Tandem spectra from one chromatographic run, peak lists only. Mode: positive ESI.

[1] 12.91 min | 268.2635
mass_to_charge: 83.0935, height: 133 / mass_to_charge: 88.9723, height: 78 / mass_to_charge: 111.0792, height: 54 / mass_to_charge: 123.0685, height: 68 / mass_to_charge: 124.1399, height: 54
mass_to_charge: 137.9218, height: 47 / mass_to_charge: 149.0208, height: 248 / mass_to_charge: 168.0798, height: 558 / mass_to_charge: 181.9852, height: 36 / mass_to_charge: 184.1993, height: 427
mass_to_charge: 191.1836, height: 100 / mass_to_charge: 211.1230, height: 211 / mass_to_charge: 212.2335, height: 355 / mass_to_charge: 222.1127, height: 353 / mass_to_charge: 225.2523, height: 106
mass_to_charge: 227.7805, height: 53 / mass_to_charge: 232.2227, height: 101 / mass_to_charge: 240.2649, height: 182 / mass_to_charge: 245.2229, height: 67 / mass_to_charge: 250.3123, height: 999
mass_to_charge: 253.2573, height: 128

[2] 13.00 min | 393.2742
mass_to_charge: 126.0526, height: 506 / mass_to_charge: 207.1121, height: 25 / mass_to_charge: 268.2636, height: 139 / mass_to_charge: 290.2454, height: 996 / mass_to_charge: 307.1846, height: 40
mass_to_charge: 308.1975, height: 332 / mass_to_charge: 309.2004, height: 504 / mass_to_charge: 335.3031, height: 999 / mass_to_charge: 374.2436, height: 73 / mass_to_charge: 375.2472, height: 274

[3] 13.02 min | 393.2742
mass_to_charge: 126.0317, height: 37 / mass_to_charge: 290.2465, height: 270 / mass_to_charge: 308.1903, height: 43 / mass_to_charge: 309.2723, height: 110 / mass_to_charge: 335.3434, height: 163
mass_to_charge: 349.3802, height: 25 / mass_to_charge: 375.2961, height: 999 / mass_to_charge: 376.2893, height: 109

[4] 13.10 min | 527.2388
mass_to_charge: 227.2841, height: 115 / mass_to_charge: 252.7266, height: 80 / mass_to_charge: 255.1310, height: 108 / mass_to_charge: 328.3956, height: 203 / mass_to_charge: 365.3182, height: 70
mass_to_charge: 376.3806, height: 151 / mass_to_charge: 404.4418, height: 80 / mass_to_charge: 405.3523, height: 131 / mass_to_charge: 430.7177, height: 212 / mass_to_charge: 435.2837, height: 84
mass_to_charge: 436.5217, height: 107 / mass_to_charge: 439.4861, height: 77 / mass_to_charge: 447.3867, height: 81 / mass_to_charge: 451.4662, height: 107 / mass_to_charge: 455.3912, height: 91
mass_to_charge: 469.4478, height: 220 / mass_to_charge: 491.5577, height: 200 / mass_to_charge: 497.4442, height: 169 / mass_to_charge: 508.6941, height: 151 / mass_to_charge: 509.5238, height: 999
mass_to_charge: 510.4579, height: 333 / mass_to_charge: 518.9716, height: 89

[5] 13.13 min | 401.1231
mass_to_charge: 129.0679, height: 91 / mass_to_charge: 183.1392, height: 74 / mass_to_charge: 199.1478, height: 180 / mass_to_charge: 200.1643, height: 79 / mass_to_charge: 201.0721, height: 999
mass_to_charge: 235.1808, height: 77 / mass_to_charge: 281.2887, height: 81 / mass_to_charge: 283.3292, height: 145 / mass_to_charge: 299.1559, height: 790 / mass_to_charge: 300.1781, height: 979
mass_to_charge: 301.1636, height: 873 / mass_to_charge: 307.3510, height: 112 / mass_to_charge: 311.3383, height: 203 / mass_to_charge: 323.2664, height: 81 / mass_to_charge: 329.1873, height: 887
mass_to_charge: 341.3447, height: 246 / mass_to_charge: 344.3865, height: 134 / mass_to_charge: 355.2632, height: 77 / mass_to_charge: 356.4019, height: 125 / mass_to_charge: 365.3095, height: 270
mass_to_charge: 383.3075, height: 825 / mass_to_charge: 384.4631, height: 164

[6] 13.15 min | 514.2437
mass_to_charge: 227.1556, height: 307 / mass_to_charge: 273.1956, height: 119 / mass_to_charge: 311.3246, height: 480 / mass_to_charge: 313.2348, height: 98 / mass_to_charge: 316.3363, height: 98
mass_to_charge: 320.7693, height: 135 / mass_to_charge: 386.2577, height: 111 / mass_to_charge: 397.3394, height: 144 / mass_to_charge: 400.3576, height: 171 / mass_to_charge: 427.2838, height: 167
mass_to_charge: 428.2607, height: 118 / mass_to_charge: 429.4227, height: 103 / mass_to_charge: 441.0028, height: 100 / mass_to_charge: 451.3943, height: 319 / mass_to_charge: 454.0648, height: 133
mass_to_charge: 455.7580, height: 216 / mass_to_charge: 469.3191, height: 141 / mass_to_charge: 479.5018, height: 118 / mass_to_charge: 496.4863, height: 999 / mass_to_charge: 497.4556, height: 327
mass_to_charge: 505.7386, height: 753 / mass_to_charge: 506.4076, height: 203

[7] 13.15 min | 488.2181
mass_to_charge: 149.0233, height: 29 / mass_to_charge: 150.0266, height: 22 / mass_to_charge: 217.0859, height: 30 / mass_to_charge: 218.0887, height: 29 / mass_to_charge: 235.0963, height: 76
mass_to_charge: 236.0999, height: 92 / mass_to_charge: 237.1018, height: 76 / mass_to_charge: 305.1652, height: 23 / mass_to_charge: 384.1152, height: 31 / mass_to_charge: 385.1180, height: 100
mass_to_charge: 401.1232, height: 29 / mass_to_charge: 402.1263, height: 91 / mass_to_charge: 403.1288, height: 318 / mass_to_charge: 470.1897, height: 25 / mass_to_charge: 471.1912, height: 999

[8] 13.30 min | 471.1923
mass_to_charge: 148.9335, height: 51 / mass_to_charge: 149.9799, height: 26 / mass_to_charge: 199.0486, height: 68 / mass_to_charge: 200.0040, height: 70 / mass_to_charge: 217.1010, height: 40
mass_to_charge: 218.0695, height: 37 / mass_to_charge: 235.0316, height: 278 / mass_to_charge: 236.0448, height: 320 / mass_to_charge: 237.0461, height: 103 / mass_to_charge: 304.1801, height: 42
mass_to_charge: 305.1511, height: 26 / mass_to_charge: 383.1406, height: 240 / mass_to_charge: 384.1332, height: 999 / mass_to_charge: 385.1181, height: 404 / mass_to_charge: 401.1213, height: 171
mass_to_charge: 402.1549, height: 500 / mass_to_charge: 403.1646, height: 263 / mass_to_charge: 434.3004, height: 43 / mass_to_charge: 435.2884, height: 36 / mass_to_charge: 452.3083, height: 38
mass_to_charge: 453.2981, height: 97

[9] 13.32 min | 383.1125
mass_to_charge: 149.0005, height: 375 / mass_to_charge: 183.1584, height: 26 / mass_to_charge: 205.1505, height: 23 / mass_to_charge: 207.0702, height: 21 / mass_to_charge: 211.1609, height: 33
mass_to_charge: 217.1051, height: 250 / mass_to_charge: 235.1349, height: 254 / mass_to_charge: 249.1378, height: 28 / mass_to_charge: 257.1274, height: 55 / mass_to_charge: 269.0402, height: 22
mass_to_charge: 279.2075, height: 24 / mass_to_charge: 297.0694, height: 999 / mass_to_charge: 323.1787, height: 60 / mass_to_charge: 338.2889, height: 63 / mass_to_charge: 365.2863, height: 250

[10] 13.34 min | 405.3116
mass_to_charge: 151.1806, height: 22 / mass_to_charge: 155.1070, height: 24 / mass_to_charge: 169.1803, height: 210 / mass_to_charge: 170.1021, height: 999 / mass_to_charge: 263.2950, height: 25
mass_to_charge: 279.2095, height: 23 / mass_to_charge: 299.1958, height: 21 / mass_to_charge: 302.3311, height: 25 / mass_to_charge: 307.2788, height: 20 / mass_to_charge: 317.3318, height: 25
mass_to_charge: 325.3746, height: 34 / mass_to_charge: 387.3711, height: 186 / mass_to_charge: 388.2644, height: 53 / mass_to_charge: 396.4050, height: 21

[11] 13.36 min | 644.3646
mass_to_charge: 187.0088, height: 154 / mass_to_charge: 201.0508, height: 25 / mass_to_charge: 227.1458, height: 60 / mass_to_charge: 241.1008, height: 481 / mass_to_charge: 255.1369, height: 36
mass_to_charge: 373.2317, height: 231 / mass_to_charge: 387.2837, height: 75 / mass_to_charge: 427.2458, height: 999 / mass_to_charge: 441.2940, height: 130 / mass_to_charge: 501.3111, height: 228
mass_to_charge: 515.3283, height: 36 / mass_to_charge: 519.3629, height: 42 / mass_to_charge: 555.3054, height: 195 / mass_to_charge: 573.3635, height: 252 / mass_to_charge: 608.1901, height: 25
mass_to_charge: 626.2041, height: 38 / mass_to_charge: 627.4185, height: 186

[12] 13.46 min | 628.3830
mass_to_charge: 419.3339, height: 25 / mass_to_charge: 475.2593, height: 45 / mass_to_charge: 507.3168, height: 30 / mass_to_charge: 508.3228, height: 82 / mass_to_charge: 516.4651, height: 77
mass_to_charge: 569.4037, height: 35 / mass_to_charge: 591.4397, height: 110 / mass_to_charge: 592.3741, height: 34 / mass_to_charge: 593.3857, height: 29 / mass_to_charge: 611.7283, height: 112
mass_to_charge: 612.4155, height: 999

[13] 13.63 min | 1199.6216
mass_to_charge: 301.3033, height: 34 / mass_to_charge: 441.3501, height: 101 / mass_to_charge: 481.3783, height: 34 / mass_to_charge: 601.5472, height: 120 / mass_to_charge: 602.2639, height: 69
mass_to_charge: 631.3356, height: 84 / mass_to_charge: 633.4922, height: 78 / mass_to_charge: 651.5159, height: 227 / mass_to_charge: 688.5776, height: 129 / mass_to_charge: 729.7205, height: 135
mass_to_charge: 851.5945, height: 99 / mass_to_charge: 888.6794, height: 133 / mass_to_charge: 891.7648, height: 49 / mass_to_charge: 971.5587, height: 37 / mass_to_charge: 989.7683, height: 50
mass_to_charge: 995.8956, height: 33 / mass_to_charge: 1007.7731, height: 202 / mass_to_charge: 1013.7531, height: 34 / mass_to_charge: 1069.7090, height: 81 / mass_to_charge: 1127.9213, height: 33
mass_to_charge: 1141.6621, height: 999 / mass_to_charge: 1142.3793, height: 59

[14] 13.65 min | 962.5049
mass_to_charge: 209.1388, height: 36 / mass_to_charge: 493.3232, height: 740 / mass_to_charge: 777.4985, height: 999 / mass_to_charge: 944.3740, height: 21 / mass_to_charge: 945.4780, height: 127

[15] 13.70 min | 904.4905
mass_to_charge: 241.0378, height: 150 / mass_to_charge: 255.2036, height: 127 / mass_to_charge: 287.1218, height: 110 / mass_to_charge: 301.1841, height: 328 / mass_to_charge: 315.2190, height: 85
mass_to_charge: 387.2579, height: 288 / mass_to_charge: 401.2138, height: 80 / mass_to_charge: 427.2579, height: 120 / mass_to_charge: 441.3155, height: 410 / mass_to_charge: 487.2894, height: 414
mass_to_charge: 501.3068, height: 559 / mass_to_charge: 515.3453, height: 71 / mass_to_charge: 573.4452, height: 124 / mass_to_charge: 587.3108, height: 256 / mass_to_charge: 627.4371, height: 434
mass_to_charge: 641.3719, height: 324 / mass_to_charge: 687.4153, height: 999 / mass_to_charge: 701.5040, height: 245 / mass_to_charge: 715.5162, height: 162 / mass_to_charge: 773.4792, height: 236
mass_to_charge: 815.4764, height: 260 / mass_to_charge: 827.4828, height: 470

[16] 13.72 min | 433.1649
mass_to_charge: 128.0311, height: 59 / mass_to_charge: 173.0455, height: 47 / mass_to_charge: 181.1062, height: 129 / mass_to_charge: 211.0483, height: 115 / mass_to_charge: 220.2170, height: 77
mass_to_charge: 224.1204, height: 110 / mass_to_charge: 239.2695, height: 53 / mass_to_charge: 295.2845, height: 371 / mass_to_charge: 303.0641, height: 59 / mass_to_charge: 321.1442, height: 374
mass_to_charge: 323.0078, height: 425 / mass_to_charge: 333.2337, height: 53 / mass_to_charge: 345.0237, height: 63 / mass_to_charge: 347.1765, height: 370 / mass_to_charge: 356.2724, height: 64
mass_to_charge: 373.1613, height: 93 / mass_to_charge: 377.4165, height: 70 / mass_to_charge: 392.1917, height: 56 / mass_to_charge: 397.3970, height: 109 / mass_to_charge: 415.3858, height: 999
mass_to_charge: 416.3761, height: 320 / mass_to_charge: 425.2913, height: 147

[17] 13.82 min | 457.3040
mass_to_charge: 139.9468, height: 226 / mass_to_charge: 152.9522, height: 239 / mass_to_charge: 199.0729, height: 685 / mass_to_charge: 199.8924, height: 234 / mass_to_charge: 299.1610, height: 618
mass_to_charge: 306.2491, height: 304 / mass_to_charge: 372.1649, height: 999 / mass_to_charge: 431.9304, height: 257

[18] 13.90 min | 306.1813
mass_to_charge: 121.0011, height: 74 / mass_to_charge: 131.1510, height: 76 / mass_to_charge: 133.1407, height: 70 / mass_to_charge: 135.0753, height: 97 / mass_to_charge: 151.1382, height: 193
mass_to_charge: 152.1666, height: 155 / mass_to_charge: 164.1876, height: 100 / mass_to_charge: 177.0945, height: 130 / mass_to_charge: 184.1026, height: 515 / mass_to_charge: 219.9797, height: 212
mass_to_charge: 222.2417, height: 799 / mass_to_charge: 223.1782, height: 999 / mass_to_charge: 232.2391, height: 202 / mass_to_charge: 247.1213, height: 72 / mass_to_charge: 260.2779, height: 267
mass_to_charge: 263.9525, height: 113 / mass_to_charge: 265.1935, height: 127 / mass_to_charge: 273.0819, height: 208 / mass_to_charge: 274.1851, height: 100 / mass_to_charge: 288.2329, height: 828
mass_to_charge: 289.2893, height: 559 / mass_to_charge: 290.0623, height: 95

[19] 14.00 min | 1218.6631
mass_to_charge: 401.2528, height: 87 / mass_to_charge: 529.3408, height: 57 / mass_to_charge: 583.3595, height: 29 / mass_to_charge: 601.4070, height: 126 / mass_to_charge: 729.4927, height: 102
mass_to_charge: 783.5183, height: 36 / mass_to_charge: 801.6008, height: 163 / mass_to_charge: 911.6055, height: 27 / mass_to_charge: 929.5760, height: 75 / mass_to_charge: 983.6583, height: 23
mass_to_charge: 1001.6192, height: 147 / mass_to_charge: 1111.6968, height: 51 / mass_to_charge: 1129.5853, height: 204 / mass_to_charge: 1183.7548, height: 58 / mass_to_charge: 1201.6995, height: 999

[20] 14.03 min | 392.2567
mass_to_charge: 93.0241, height: 27 / mass_to_charge: 110.9258, height: 24 / mass_to_charge: 152.9832, height: 27 / mass_to_charge: 172.0381, height: 22 / mass_to_charge: 278.2088, height: 39
mass_to_charge: 278.7995, height: 26 / mass_to_charge: 306.1805, height: 170 / mass_to_charge: 307.1845, height: 653 / mass_to_charge: 308.1866, height: 999 / mass_to_charge: 320.7254, height: 25
mass_to_charge: 364.2469, height: 30 / mass_to_charge: 374.2431, height: 131

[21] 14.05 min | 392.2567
mass_to_charge: 289.2162, height: 44 / mass_to_charge: 290.2808, height: 78 / mass_to_charge: 306.2273, height: 69 / mass_to_charge: 307.2150, height: 227 / mass_to_charge: 308.2189, height: 271
mass_to_charge: 374.2915, height: 999

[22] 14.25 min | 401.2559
mass_to_charge: 199.0235, height: 88 / mass_to_charge: 200.0902, height: 81 / mass_to_charge: 201.0278, height: 331 / mass_to_charge: 255.2816, height: 27 / mass_to_charge: 299.1431, height: 146
mass_to_charge: 300.1524, height: 480 / mass_to_charge: 301.1747, height: 999 / mass_to_charge: 311.2660, height: 84 / mass_to_charge: 329.1518, height: 269 / mass_to_charge: 356.3382, height: 28
mass_to_charge: 383.2288, height: 139 / mass_to_charge: 384.3074, height: 103 / mass_to_charge: 392.7344, height: 27

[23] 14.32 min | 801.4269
mass_to_charge: 255.0326, height: 237 / mass_to_charge: 273.2951, height: 257 / mass_to_charge: 385.8937, height: 288 / mass_to_charge: 401.1800, height: 481 / mass_to_charge: 412.3132, height: 999
mass_to_charge: 511.5500, height: 222 / mass_to_charge: 529.4399, height: 427 / mass_to_charge: 601.5085, height: 849 / mass_to_charge: 628.5428, height: 303 / mass_to_charge: 631.4860, height: 319
mass_to_charge: 641.4569, height: 394 / mass_to_charge: 647.6272, height: 313 / mass_to_charge: 690.5809, height: 523 / mass_to_charge: 711.6968, height: 447 / mass_to_charge: 729.5377, height: 273
mass_to_charge: 742.8993, height: 301 / mass_to_charge: 762.4075, height: 843 / mass_to_charge: 765.8592, height: 235 / mass_to_charge: 766.8600, height: 288 / mass_to_charge: 773.9992, height: 788
mass_to_charge: 783.6791, height: 482 / mass_to_charge: 788.5095, height: 693

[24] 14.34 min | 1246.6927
mass_to_charge: 311.3052, height: 69 / mass_to_charge: 383.2334, height: 185 / mass_to_charge: 401.1736, height: 611 / mass_to_charge: 529.4907, height: 222 / mass_to_charge: 583.0049, height: 123
mass_to_charge: 601.4172, height: 769 / mass_to_charge: 711.5238, height: 102 / mass_to_charge: 729.4213, height: 203 / mass_to_charge: 801.5936, height: 856 / mass_to_charge: 909.1288, height: 80
mass_to_charge: 911.5294, height: 97 / mass_to_charge: 929.0652, height: 175 / mass_to_charge: 1001.6541, height: 575 / mass_to_charge: 1067.5709, height: 135 / mass_to_charge: 1111.2938, height: 216
mass_to_charge: 1129.5715, height: 281 / mass_to_charge: 1152.6356, height: 74 / mass_to_charge: 1161.4229, height: 73 / mass_to_charge: 1165.6489, height: 149 / mass_to_charge: 1183.7402, height: 269
mass_to_charge: 1201.6090, height: 999 / mass_to_charge: 1228.4330, height: 139

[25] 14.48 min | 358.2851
mass_to_charge: 121.0644, height: 143 / mass_to_charge: 122.0675, height: 98 / mass_to_charge: 133.0851, height: 90 / mass_to_charge: 135.0905, height: 55 / mass_to_charge: 139.0755, height: 60
mass_to_charge: 165.0908, height: 192 / mass_to_charge: 166.0945, height: 243 / mass_to_charge: 167.0970, height: 141 / mass_to_charge: 191.1065, height: 82 / mass_to_charge: 210.1206, height: 55
mass_to_charge: 222.1282, height: 63 / mass_to_charge: 227.1276, height: 300 / mass_to_charge: 228.1313, height: 933 / mass_to_charge: 229.1330, height: 999 / mass_to_charge: 314.2105, height: 44

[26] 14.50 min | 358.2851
mass_to_charge: 227.1760, height: 207 / mass_to_charge: 228.1336, height: 694 / mass_to_charge: 229.1269, height: 852 / mass_to_charge: 339.3919, height: 30 / mass_to_charge: 341.2844, height: 999

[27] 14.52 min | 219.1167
mass_to_charge: 91.0571, height: 999 / mass_to_charge: 100.1306, height: 100 / mass_to_charge: 110.9324, height: 104 / mass_to_charge: 115.0518, height: 69 / mass_to_charge: 121.1287, height: 156
mass_to_charge: 135.1562, height: 138 / mass_to_charge: 141.1019, height: 370 / mass_to_charge: 149.1467, height: 239 / mass_to_charge: 149.8170, height: 41 / mass_to_charge: 178.0495, height: 45
mass_to_charge: 201.1370, height: 117

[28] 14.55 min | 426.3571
mass_to_charge: 149.1862, height: 109 / mass_to_charge: 164.1594, height: 153 / mass_to_charge: 193.1188, height: 205 / mass_to_charge: 210.1938, height: 165 / mass_to_charge: 221.1583, height: 155
mass_to_charge: 227.1483, height: 282 / mass_to_charge: 241.1747, height: 337 / mass_to_charge: 267.2928, height: 146 / mass_to_charge: 283.0122, height: 145 / mass_to_charge: 295.1518, height: 125
mass_to_charge: 320.1949, height: 248 / mass_to_charge: 341.2450, height: 893 / mass_to_charge: 346.1767, height: 136 / mass_to_charge: 362.3533, height: 242 / mass_to_charge: 366.1076, height: 109
mass_to_charge: 368.3423, height: 128 / mass_to_charge: 371.3595, height: 141 / mass_to_charge: 381.4045, height: 399 / mass_to_charge: 384.7229, height: 184 / mass_to_charge: 408.4587, height: 913
mass_to_charge: 409.3742, height: 999 / mass_to_charge: 417.9254, height: 360

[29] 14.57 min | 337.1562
mass_to_charge: 95.0294, height: 89 / mass_to_charge: 109.1142, height: 145 / mass_to_charge: 151.1836, height: 63 / mass_to_charge: 179.1023, height: 52 / mass_to_charge: 191.1788, height: 46
mass_to_charge: 193.1924, height: 55 / mass_to_charge: 197.0901, height: 82 / mass_to_charge: 205.1808, height: 41 / mass_to_charge: 209.0934, height: 41 / mass_to_charge: 217.0115, height: 46
mass_to_charge: 230.1476, height: 116 / mass_to_charge: 237.2678, height: 102 / mass_to_charge: 259.2263, height: 70 / mass_to_charge: 263.1702, height: 181 / mass_to_charge: 277.2467, height: 121
mass_to_charge: 281.2780, height: 181 / mass_to_charge: 283.2953, height: 44 / mass_to_charge: 292.2366, height: 62 / mass_to_charge: 295.3063, height: 71 / mass_to_charge: 302.1629, height: 78
mass_to_charge: 319.2868, height: 999 / mass_to_charge: 320.2603, height: 74

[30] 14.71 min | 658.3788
mass_to_charge: 183.0952, height: 27 / mass_to_charge: 187.0535, height: 90 / mass_to_charge: 201.0878, height: 96 / mass_to_charge: 227.2167, height: 88 / mass_to_charge: 241.1500, height: 278
mass_to_charge: 255.1713, height: 283 / mass_to_charge: 387.2705, height: 417 / mass_to_charge: 441.3497, height: 999 / mass_to_charge: 515.3483, height: 290 / mass_to_charge: 533.3357, height: 50
mass_to_charge: 569.4055, height: 250 / mass_to_charge: 586.7164, height: 28 / mass_to_charge: 587.4270, height: 224 / mass_to_charge: 641.5247, height: 372

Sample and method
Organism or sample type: Homo sapiens
MS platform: LTQ Orbitrap Velos
Sample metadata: treatment: icMERS-CoV infection; method: lipidomics LC-MS/MS, positive mode, HSS T3, LTQ Orbitrap Velos; time: 12 h; material: primary lung fibroblasts
Data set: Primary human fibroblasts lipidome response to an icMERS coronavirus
